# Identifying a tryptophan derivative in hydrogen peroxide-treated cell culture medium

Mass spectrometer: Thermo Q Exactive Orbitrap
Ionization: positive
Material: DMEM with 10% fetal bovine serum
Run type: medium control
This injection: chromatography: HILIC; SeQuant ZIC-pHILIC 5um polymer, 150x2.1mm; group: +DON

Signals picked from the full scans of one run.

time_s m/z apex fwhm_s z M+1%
484 146.0599 1.8e5 16 - -
484 111.0593 1.5e5 13 - -
484 272.1247 1.4e5 16 - -
484 249.0601 1.2e5 17 - -
484 234.0486 1.1e5 15 - -
484 194.0840 9.5e4 20 - -
484 144.0804 7.4e4 16 - -
484 361.1448 5.5e4 13 - -
484 154.0650 5.4e4 15 - -
484 303.1232 4.6e4 13 - -
484 155.0540 4.5e4 15 - -
484 156.0940 4.4e4 10 - -
484 206.0937 4.2e4 20 - -
484 158.1648 4.0e4 15 - -
484 155.5324 4.0e4 12 - -
484 170.0597 3.8e4 14 - -
484 156.6140 3.6e4 12 - -
484 421.1483 3.5e4 12 - -
485 150.0921 2.8e5 14 - -
485 150.0255 2.7e5 14 - -
485 138.0783 1.7e5 14 1 14
485 70.0658 1.6e5 16 - -
485 243.0522 1.5e5 16 1 13
485 133.0600 5.4e4 14 - -
485 416.1837 5.3e4 14 - -
485 109.0846 5.0e4 11 - -
485 288.1546 4.4e4 26 - -
485 161.0915 4.1e4 21 - -
485 158.1041 4.1e4 9 - -
485 155.1042 3.8e4 11 - -
485 322.1863 3.8e4 16 - -
485 600.2821 3.7e4 19 - -
485 108.0108 3.4e4 12 - -
485 93.0407 3.0e4 17 - -
487 212.0393 1.5e5 9 - -
487 199.1991 1.2e5 32 - -
487 118.0653 9.1e4 12 - -
487 121.0397 5.5e4 19 - -
487 109.0431 5.0e4 4 - -
487 164.9810 4.6e4 56 - -
487 124.0411 4.4e4 27 - -
488 155.9652 1.7e5 10 - -
488 156.1774 1.4e5 10 - -
488 88.0310 8.6e4 11 - -
488 88.1210 7.2e4 5 - -
488 149.9575 4.9e4 15 - -
488 150.1579 4.5e4 19 - -
488 105.0427 4.0e4 22 - -
488 160.0601 3.5e4 23 - -
488 137.9598 3.4e4 11 - -
488 211.9257 3.1e4 12 - -
489 88.0908 3.0e5 5 - -
489 139.0184 2.9e5 5 - -
489 88.0608 2.3e5 5 1 7
489 89.0732 7.9e4 12 - -
489 266.1602 7.5e4 28 - -
489 240.0276 4.4e4 14 - -
489 295.1277 4.2e4 20 - -
489 188.1175 3.9e4 15 - -
489 227.1130 3.9e4 23 - -
489 147.9838 3.1e4 6 - -
491 261.1434 7.8e4 27 - -
491 205.0444 4.3e4 12 - -
492 212.1511 1.5e5 18 - -
492 84.0814 4.3e4 15 - -
492 145.0136 3.2e4 19 - -
493 164.0915 3.2e5 21 1 6
493 162.9840 9.0e4 104 - -
493 225.1955 3.9e4 22 - -
496 100.0510 3.1e4 12 - -
497 138.0547 1.6e5 15 - -
497 299.1091 3.1e4 31 - -
499 204.0862 3.3e5 16 - -
499 222.0965 1.4e5 16 1 9
499 186.0756 7.0e4 16 - -
500 187.1072 1.1e5 26 1 9
500 73.0767 1.0e5 5 - -
500 157.0605 9.6e4 26 - -
500 137.1164 3.9e4 15 - -
501 210.1346 7.4e4 18 - -
501 266.0738 5.8e4 18 - -
501 126.0551 4.1e4 25 - -
503 244.0920 3.2e5 15 1 8
503 173.0417 6.0e4 18 - -
503 221.0913 4.8e4 25 - -
503 191.1020 4.4e4 20 - -
503 124.0412 3.5e4 22 - -
503 144.9273 3.3e4 33 - -
503 90.0555 3.0e4 57 - -
506 194.0477 3.8e4 30 - -
506 144.0338 3.7e4 16 - -
507 237.0862 9.5e4 25 - -
507 194.1019 4.5e4 19 - -
507 226.1906 4.4e4 43 - -
507 278.1223 3.4e4 31 - -
510 221.1126 3.5e4 25 - -
511 122.0936 6.1e4 12 - -
511 100.0397 6.0e4 31 - -
511 218.9356 3.5e4 32 - -
512 128.9535 3.7e5 29 - -
512 165.0876 1.8e5 54 - -
512 120.1021 1.5e5 11 - -
512 229.1539 8.4e4 20 1 13
512 141.0508 8.2e4 30 - -
512 217.1176 5.0e4 27 - -
512 122.0065 4.4e4 23 - -
512 203.1384 3.7e4 21 - -
512 396.9151 3.7e4 41 - -
512 182.0476 3.6e4 22 - -
512 137.9838 3.5e4 31 - -
514 160.0964 5.9e4 30 - -
514 148.0965 5.7e4 32 - -
514 257.1234 4.8e4 29 - -
514 406.1882 3.1e4 37 - -
518 112.0998 7.1e4 14 - -
518 105.0743 5.6e4 37 - -
518 174.0382 4.5e4 14 - -
519 118.0625 8.3e4 7 - -
522 257.1478 6.0e4 16 - -
522 130.0862 5.5e4 35 - -
522 75.0559 3.5e4 21 - -
523 127.0502 3.0e5 26 - -
523 212.1508 1.7e5 9 - -
523 210.1231 9.4e4 24 - -
523 178.1067 7.1e4 18 - -
523 260.1959 5.8e4 24 - -
523 338.1544 3.7e4 16 - -
523 221.0737 3.5e4 24 - -
525 212.0394 1.5e5 9 - -
525 252.1180 7.2e4 14 - -
525 217.0810 6.6e4 14 - -
525 212.1382 4.7e4 16 - -
526 235.0916 4.2e5 14 1 9
526 288.2019 1.3e5 23 1 15
527 124.0741 3.3e5 8 - -
527 358.1838 2.9e5 12 1 11
527 118.0161 1.5e5 10 - -
527 184.1802 6.3e4 35 - -
527 84.0813 5.0e4 14 - -
527 134.0810 4.9e4 12 - -
527 202.0418 4.1e4 18 - -
529 113.0348 3.6e5 8 - -
529 212.1495 1.8e5 18 1 7
529 284.1361 1.2e5 19 - -
529 118.1557 1.1e5 6 - -
529 127.1227 7.2e4 17 - -
529 468.1610 7.1e4 16 1 20
529 124.1749 6.9e4 17 - -
529 119.0657 5.5e4 18 - -
529 314.1372 5.5e4 10 - -
529 283.1392 5.0e4 34 - -
529 122.0715 3.2e4 18 - -
530 72.0923 3.1e5 16 - -
530 162.0496 2.6e5 16 - -
530 72.0705 1.9e5 12 - -
530 77.1039 1.6e5 14 - -
530 77.0798 1.0e5 10 - -
530 301.1100 5.3e4 13 - -
530 320.1513 5.1e4 14 - -
530 298.1599 4.5e4 16 - -
530 117.9932 4.1e4 16 - -
530 235.1643 3.1e4 13 - -
530 263.1599 3.1e4 13 - -
531 166.0718 1.2e5 16 - -
531 159.1122 1.0e5 13 - -
531 214.0981 9.8e4 20 - -
531 222.1078 8.0e4 21 - -
531 380.2262 6.7e4 14 - -
531 228.1218 6.4e4 20 - -
531 213.0933 6.2e4 22 - -
531 374.2121 5.1e4 10 - -
531 257.1850 4.8e4 16 - -
531 215.0935 4.6e4 18 - -
531 386.2400 3.8e4 10 - -
531 373.1364 3.6e4 14 - -
531 125.1041 3.1e4 14 - -
532 119.0832 2.7e5 5 - -
532 76.0885 2.2e5 14 - -
532 96.0812 1.0e5 14 - -
532 196.0629 9.4e4 16 - -
532 100.0946 9.2e4 13 - -
532 329.1728 8.7e4 16 1 18
532 140.0678 7.6e4 14 - -
532 202.0767 7.0e4 12 - -
532 119.1128 6.9e4 14 - -
532 335.1866 5.1e4 16 - -
532 80.0500 5.0e4 14 - -
532 402.2079 4.0e4 10 - -
532 213.1226 3.7e4 46 - -
532 208.1171 3.3e4 16 - -
532 342.1332 3.2e4 10 - -
534 238.0855 9.7e4 20 - -
534 165.1260 7.4e4 12 - -
534 237.1086 6.2e4 14 - -
534 394.2060 5.7e4 16 - -
534 146.1648 4.6e4 17 - -
534 146.0816 4.6e4 13 - -
534 307.1237 4.3e4 13 - -
534 396.2037 3.5e4 12 - -
534 467.1871 3.3e4 18 - -
535 72.0702 3.0e5 14 - -
535 212.0379 1.9e5 17 - -
535 77.0794 1.6e5 14 - -
535 95.0244 1.6e5 35 - -
535 118.1330 6.2e4 9 - -
535 304.1740 5.0e4 18 - -
535 213.0932 4.6e4 35 - -
535 241.1781 3.4e4 12 - -
536 284.0979 3.8e5 16 1 13
536 168.0633 1.2e5 17 - -
536 194.1016 5.4e4 8 - -
536 310.1749 3.3e4 22 - -
538 152.0562 1.6e5 35 - -
538 322.0535 1.2e5 15 - -
538 124.0244 8.7e4 16 - -
539 170.0918 6.9e4 23 - -
540 469.2756 6.6e4 15 - -
540 75.0877 4.7e4 7 - -
542 119.0569 2.1e5 12 - -
542 400.8862 6.7e4 84 - -
542 307.0830 6.1e4 12 - -
543 224.1120 1.4e5 23 - -
543 116.1385 1.2e5 9 - -
543 130.9665 7.3e4 159 - -
543 119.1512 5.4e4 17 - -
545 333.1710 3.8e5 19 - -
545 122.1585 3.0e5 7 - -
545 121.0147 2.3e5 7 - -
545 122.1330 2.0e5 17 - -
545 116.0025 1.5e5 7 - -
545 122.0630 1.2e5 13 - -
545 246.0939 1.0e5 16 - -
545 165.0507 8.6e4 13 - -
545 240.1567 6.3e4 11 - -
545 226.1962 4.7e4 19 - -
545 461.6261 4.6e4 23 - -
545 100.5304 3.8e4 12 - -
545 186.9383 3.6e4 30 - -
545 186.9397 3.5e4 18 - -
545 115.4058 3.2e4 19 - -
546 166.0477 1.8e5 11 - -
546 143.0689 1.5e5 11 - -
546 225.0319 1.2e5 11 - -
546 120.0780 1.1e5 9 - -
546 121.7111 8.2e4 8 - -
546 74.0908 7.2e4 12 - -
546 226.1062 6.0e4 11 - -
546 199.0640 5.0e4 12 - -
546 74.0678 4.3e4 12 - -
546 265.1425 4.2e4 11 - -
546 241.1666 4.1e4 12 - -
546 628.3355 3.8e4 12 - -
546 279.2579 3.7e4 13 - -
546 377.1345 3.1e4 7 - -
548 71.0691 3.6e5 15 - -
548 144.0660 3.2e5 13 - -
548 242.1635 2.2e5 14 - -
548 73.0758 1.3e5 14 - -
548 122.4593 6.7e4 15 - -
548 121.7146 6.3e4 14 - -
548 122.4555 6.0e4 17 - -
548 226.1980 4.7e4 16 - -
548 330.1672 4.2e4 19 - -
548 157.0815 4.1e4 20 - -
548 242.0836 3.9e4 11 - -
548 133.8437 3.8e4 25 - -
548 121.7126 3.7e4 15 - -
549 241.1537 3.5e5 17 1 14
549 123.0913 2.0e5 11 - -
549 117.0680 1.4e5 14 - -
549 237.1469 1.2e5 13 - -
549 162.1133 1.0e5 15 - -
549 125.0379 7.1e4 70 - -
549 138.0522 6.6e4 14 - -
549 104.0741 6.4e4 14 - -
549 461.6323 5.0e4 23 - -
549 194.1169 3.7e4 8 - -
549 100.5317 3.4e4 18 - -
549 78.2685 3.1e4 15 - -
550 113.0348 3.2e5 26 - -
550 163.1104 2.9e5 14 - -
550 243.1606 2.9e5 12 - -
550 165.0540 2.6e5 5 - -
550 332.1739 1.7e5 19 - -
550 75.0642 1.6e5 19 - -
550 123.0882 1.2e5 14 - -
550 117.0508 1.2e5 18 - -
550 200.0610 1.0e5 14 - -
550 120.0781 9.4e4 7 - -
550 124.0410 7.3e4 28 - -
550 120.0602 6.9e4 17 - -
550 74.0674 6.4e4 19 - -
550 628.3245 5.9e4 16 - -
550 600.2815 5.6e4 38 - -
550 904.7991 4.4e4 27 - -
550 227.0299 4.3e4 12 - -
550 256.1070 4.3e4 46 - -
550 353.4332 4.1e4 21 - -
550 70.0550 3.9e4 13 - -
550 258.1091 3.8e4 32 - -
550 224.0349 3.7e4 9 - -
550 255.2058 3.0e4 11 - -
551 74.0728 2.0e5 15 - -
551 121.1595 1.9e5 15 - -
551 123.0912 1.2e5 15 - -
551 327.1571 1.1e5 14 - -
551 117.0974 9.5e4 7 - -
551 291.6389 9.1e4 16 - -
551 120.1082 6.3e4 15 - -
551 126.0662 5.7e4 11 - -
551 157.0967 5.6e4 19 - -
551 279.2545 4.9e4 26 - -
551 364.2678 4.0e4 31 - -
551 189.1227 3.9e4 23 - -
551 904.7828 3.8e4 22 - -
551 335.1666 3.8e4 13 - -
551 157.0802 3.8e4 26 - -
554 158.0920 3.3e5 15 - -
554 125.0822 1.1e5 105 - -
554 209.2006 6.7e4 32 - -
554 263.1453 6.5e4 71 - -
554 113.0712 5.0e4 33 - -
554 166.0641 4.6e4 49 - -
554 228.2314 4.4e4 25 - -
554 181.1693 4.4e4 38 - -
556 130.1589 9.2e4 26 - -
556 125.0708 6.8e4 49 - -
556 166.9799 3.3e4 48 - -
557 174.1596 2.7e5 16 - -
557 215.2224 4.6e4 26 - -
557 127.0728 3.3e4 60 - -
558 192.0600 3.0e5 6 - -
558 194.1016 1.6e5 14 - -
558 386.1565 9.2e4 10 - -
558 123.0553 6.3e4 37 - -
558 166.1069 5.8e4 12 - -
558 205.0659 4.8e4 17 - -
560 226.0443 3.6e5 21 1 10
560 182.0373 2.4e5 23 1 18
560 229.1539 1.4e5 14 1 11
560 175.0574 8.0e4 11 - -
560 266.0754 8.0e4 12 - -
560 270.0846 6.6e4 18 - -
560 97.0765 6.5e4 15 - -
560 165.0921 6.4e4 14 - -
560 120.0527 5.1e4 15 - -
560 277.1273 4.9e4 20 - -
560 218.1128 4.3e4 23 - -
560 213.0938 4.2e4 13 - -
560 165.0673 3.8e4 58 - -
560 286.1027 3.8e4 20 - -
560 111.0813 3.4e4 17 - -
560 107.0493 3.0e4 14 - -
561 236.0716 4.1e5 22 - -
561 250.0502 2.5e5 48 - -
561 403.1951 1.2e5 15 - -
561 288.2020 1.2e5 21 - -
561 143.0812 6.3e4 15 - -
561 137.0596 5.4e4 11 - -
561 215.0937 5.0e4 18 - -
561 155.0705 4.5e4 13 - -
561 126.0726 3.8e4 14 - -
561 439.1268 3.5e4 17 - -
561 444.4032 3.3e4 17 - -
563 144.0961 2.1e5 15 - -
563 373.1812 1.3e5 13 - -
563 393.1678 1.2e5 14 1 22
563 182.2140 1.1e5 8 - -
563 192.2522 1.1e5 8 - -
563 183.0780 9.6e4 17 - -
563 191.9624 9.1e4 11 - -
563 181.9465 8.8e4 11 - -
563 233.1342 8.5e4 11 - -
563 165.0154 6.7e4 15 - -
563 145.0673 6.7e4 14 - -
563 383.2083 6.6e4 13 - -
563 131.1178 4.9e4 17 - -
563 230.0634 4.8e4 15 - -
563 411.1280 3.8e4 13 - -
563 212.2621 3.7e4 19 - -
563 405.1904 3.6e4 11 - -
563 164.0702 3.4e4 14 - -
563 211.9258 3.3e4 13 - -
563 253.1400 3.2e4 20 - -
563 312.1073 3.2e4 20 - -
563 171.0938 3.1e4 13 - -
564 95.0496 4.1e5 14 - -
564 101.0697 2.9e5 15 - -
564 173.0812 2.7e5 15 - -
564 118.0654 2.5e5 15 - -
564 212.1498 1.9e5 14 - -
564 121.0651 1.2e5 14 - -
564 129.0916 9.2e4 15 - -
564 136.1040 8.0e4 16 - -
564 223.1069 7.7e4 11 - -
564 260.0576 7.6e4 15 - -
564 235.0796 7.6e4 51 - -
564 256.0806 6.8e4 14 - -
564 363.1538 5.9e4 13 - -
564 190.1011 5.8e4 15 - -
